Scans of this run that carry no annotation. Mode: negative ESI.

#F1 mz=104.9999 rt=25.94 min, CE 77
# S, above 30% of base peak
57.0891; 63.9622; 67.9077; 92.0662

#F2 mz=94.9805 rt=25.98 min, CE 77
# S, above 30% of base peak
76.9699; 94.9804
# M, 5-30%
58.9717; 75.9621; 77.9694
# W, below 5%
59.9671

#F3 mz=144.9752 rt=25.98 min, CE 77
# S, above 30% of base peak
101.0606
# M, 5-30%
56.9956; 60.9929; 102.0638
# W, below 5%
83.0504

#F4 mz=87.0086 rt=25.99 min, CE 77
# S, above 30% of base peak
53.8764; 56.7165; 60.3326; 79.2205; 79.7706; 87.0087

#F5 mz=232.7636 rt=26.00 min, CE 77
# S, above 30% of base peak
132.8677; 134.8652
# M, 5-30%
78.9591; 92.0666
# W, below 5%
94.9926

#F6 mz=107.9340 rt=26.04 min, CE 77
# S, above 30% of base peak
107.9341
# M, 5-30%
61.9420; 65.0143; 66.0347; 86.9483

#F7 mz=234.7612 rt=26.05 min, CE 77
# S, above 30% of base peak
134.8652; 136.8624
# M, 5-30%
78.9591; 123.8684; 132.8676; 178.1156; 180.1174; 220.1457
# W, below 5%
64.9392; 71.9796; 72.0607; 110.9566

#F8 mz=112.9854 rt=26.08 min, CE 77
# S, above 30% of base peak
68.9956
# W, below 5%
64.8975; 72.5799; 110.6259

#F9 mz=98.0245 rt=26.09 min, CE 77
# S, above 30% of base peak
78.9589
# W, below 5%
60.9929

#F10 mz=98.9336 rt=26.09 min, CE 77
# S, above 30% of base peak
98.9335
# M, 5-30%
60.9929; 72.9929; 80.9629; 81.9530; 92.0669

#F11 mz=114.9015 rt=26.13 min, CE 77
# S, above 30% of base peak
96.9271; 114.9015
# W, below 5%
92.0657

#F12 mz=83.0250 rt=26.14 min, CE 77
# S, above 30% of base peak
83.0249
# M, 5-30%
55.0789; 62.0781

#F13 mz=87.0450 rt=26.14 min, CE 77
# S, above 30% of base peak
64.6965; 87.0451
# M, 5-30%
55.0235; 58.5795; 68.7760

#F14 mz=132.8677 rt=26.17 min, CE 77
# S, above 30% of base peak
132.8676
# W, below 5%
74.9749; 78.9785; 126.0015

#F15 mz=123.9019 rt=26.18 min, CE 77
# S, above 30% of base peak
123.9018
# M, 5-30%
87.9251
# W, below 5%
59.9848; 65.8936

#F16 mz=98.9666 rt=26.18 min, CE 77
# S, above 30% of base peak
58.0656; 60.9930; 72.9931; 78.9401; 80.9229; 80.9632; 81.9531; 92.0654
# M, 5-30%
51.9691

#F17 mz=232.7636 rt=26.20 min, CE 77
# S, above 30% of base peak
132.8676; 134.8652
# M, 5-30%
78.9590
# W, below 5%
78.1089; 92.0667

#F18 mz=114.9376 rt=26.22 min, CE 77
# S, above 30% of base peak
114.9377
# M, 5-30%
96.9271
# W, below 5%
71.0137

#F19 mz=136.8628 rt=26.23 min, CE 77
# S, above 30% of base peak
136.8625
# M, 5-30%
78.9590
# W, below 5%
54.8993; 72.9504; 94.0229; 112.8911

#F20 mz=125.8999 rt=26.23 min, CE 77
# S, above 30% of base peak
125.8995
# W, below 5%
51.7726; 53.0002; 82.4403; 105.8043

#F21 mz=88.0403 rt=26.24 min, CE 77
# S, above 30% of base peak
71.0137; 79.9474; 88.0400

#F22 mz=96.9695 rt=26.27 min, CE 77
# S, above 30% of base peak
78.9589
# M, 5-30%
96.9694
# W, below 5%
77.9695

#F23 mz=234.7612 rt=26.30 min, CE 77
# S, above 30% of base peak
134.8652; 136.8625
# M, 5-30%
92.0671; 132.8674; 220.1462
# W, below 5%
56.0447; 65.0229; 84.9656; 94.9926; 100.1068; 203.1839

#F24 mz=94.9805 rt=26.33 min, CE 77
# S, above 30% of base peak
76.9699; 94.9804
# M, 5-30%
58.9717; 75.9620; 77.9695
# W, below 5%
59.9671

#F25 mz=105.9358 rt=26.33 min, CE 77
# S, above 30% of base peak
105.9357
# M, 5-30%
92.0693; 96.9251; 100.1209
# W, below 5%
56.9657

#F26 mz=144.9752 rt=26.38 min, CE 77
# S, above 30% of base peak
101.0606
# M, 5-30%
56.9956; 60.9929; 102.0639
# W, below 5%
83.0498; 99.9256; 129.0046

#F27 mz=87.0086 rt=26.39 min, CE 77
# S, above 30% of base peak
59.0531; 60.4407; 61.2392; 73.2185

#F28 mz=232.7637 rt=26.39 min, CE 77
# S, above 30% of base peak
132.8676; 134.8651
# M, 5-30%
92.0673
# W, below 5%
59.9047; 70.9056; 78.9586; 94.9922

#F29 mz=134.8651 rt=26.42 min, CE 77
# S, above 30% of base peak
134.8652
# W, below 5%
52.0464; 90.9334; 90.9712; 94.9930; 109.0592

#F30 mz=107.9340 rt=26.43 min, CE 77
# S, above 30% of base peak
107.9340
# M, 5-30%
50.9502; 61.9191; 65.0142; 75.0419; 84.8932; 92.0679

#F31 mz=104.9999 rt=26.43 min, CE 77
# S, above 30% of base peak
61.0101; 63.9625

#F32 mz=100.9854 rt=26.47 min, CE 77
# S, above 30% of base peak
56.9955; 60.9929
# M, 5-30%
72.9928; 80.0116

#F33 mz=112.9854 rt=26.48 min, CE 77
# S, above 30% of base peak
68.9957
# W, below 5%
51.4408; 57.0040; 64.7978; 110.2791

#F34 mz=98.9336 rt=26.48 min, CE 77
# S, above 30% of base peak
98.9336
# M, 5-30%
53.0393; 60.9929; 61.0011; 72.9928; 80.9629; 91.9803

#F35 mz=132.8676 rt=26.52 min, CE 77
# S, above 30% of base peak
132.8676
# W, below 5%
51.9271; 79.9036; 110.0440

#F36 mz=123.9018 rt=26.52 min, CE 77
# S, above 30% of base peak
123.9018
# M, 5-30%
87.9251
# W, below 5%
59.9852; 110.9411

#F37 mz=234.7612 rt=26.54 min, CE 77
# S, above 30% of base peak
134.8651; 136.8627
# M, 5-30%
78.9586; 122.9370; 132.8674; 220.1463
# W, below 5%
61.9141

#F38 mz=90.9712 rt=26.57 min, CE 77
# S, above 30% of base peak
59.0136; 74.9905; 75.9621; 90.9713
# M, 5-30%
59.9670; 65.0144; 72.9930

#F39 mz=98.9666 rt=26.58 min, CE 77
# S, above 30% of base peak
60.9929; 72.9929; 80.9632; 92.0665

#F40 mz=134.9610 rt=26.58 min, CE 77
# S, above 30% of base peak
83.0199; 90.9336; 90.9712; 92.0679; 94.9931

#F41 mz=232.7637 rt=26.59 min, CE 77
# S, above 30% of base peak
132.8676; 134.8652
# M, 5-30%
92.0692
# W, below 5%
98.9633; 191.0053; 212.2086

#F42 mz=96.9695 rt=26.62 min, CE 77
# S, above 30% of base peak
78.9589
# M, 5-30%
77.9694; 96.9694
# W, below 5%
60.9929

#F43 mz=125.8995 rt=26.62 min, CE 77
# S, above 30% of base peak
125.8996
# W, below 5%
61.7997; 61.8935; 92.0669; 116.5763

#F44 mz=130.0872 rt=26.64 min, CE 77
# S, above 30% of base peak
92.0682; 99.5920; 130.0868
# M, 5-30%
50.7732; 51.0427; 60.3456; 72.3704

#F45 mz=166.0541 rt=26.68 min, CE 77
# S, above 30% of base peak
79.9572
# M, 5-30%
166.0541

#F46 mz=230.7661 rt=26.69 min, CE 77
# S, above 30% of base peak
132.8677
# M, 5-30%
92.0683
# W, below 5%
112.8807

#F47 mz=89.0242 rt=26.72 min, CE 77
# S, above 30% of base peak
89.0242
# W, below 5%
68.7693; 71.0139; 87.0085

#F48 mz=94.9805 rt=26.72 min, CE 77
# S, above 30% of base peak
76.9699; 94.9804
# M, 5-30%
58.9717; 75.9621; 77.9694
# W, below 5%
59.9671

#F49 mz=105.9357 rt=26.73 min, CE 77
# S, above 30% of base peak
105.9358
# W, below 5%
51.7189; 56.2844; 59.9279; 71.2291; 81.2960; 92.0665

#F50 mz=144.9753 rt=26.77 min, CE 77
# S, above 30% of base peak
101.0605
# M, 5-30%
56.9955; 60.9929; 99.9257; 102.0638
# W, below 5%
76.9097; 80.9478

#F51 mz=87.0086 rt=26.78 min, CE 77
# S, above 30% of base peak
56.4460; 76.5793

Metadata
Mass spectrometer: Thermo Q Exactive Orbitrap
Method: MS/MS negative mode
Run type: pooled QC
Sample: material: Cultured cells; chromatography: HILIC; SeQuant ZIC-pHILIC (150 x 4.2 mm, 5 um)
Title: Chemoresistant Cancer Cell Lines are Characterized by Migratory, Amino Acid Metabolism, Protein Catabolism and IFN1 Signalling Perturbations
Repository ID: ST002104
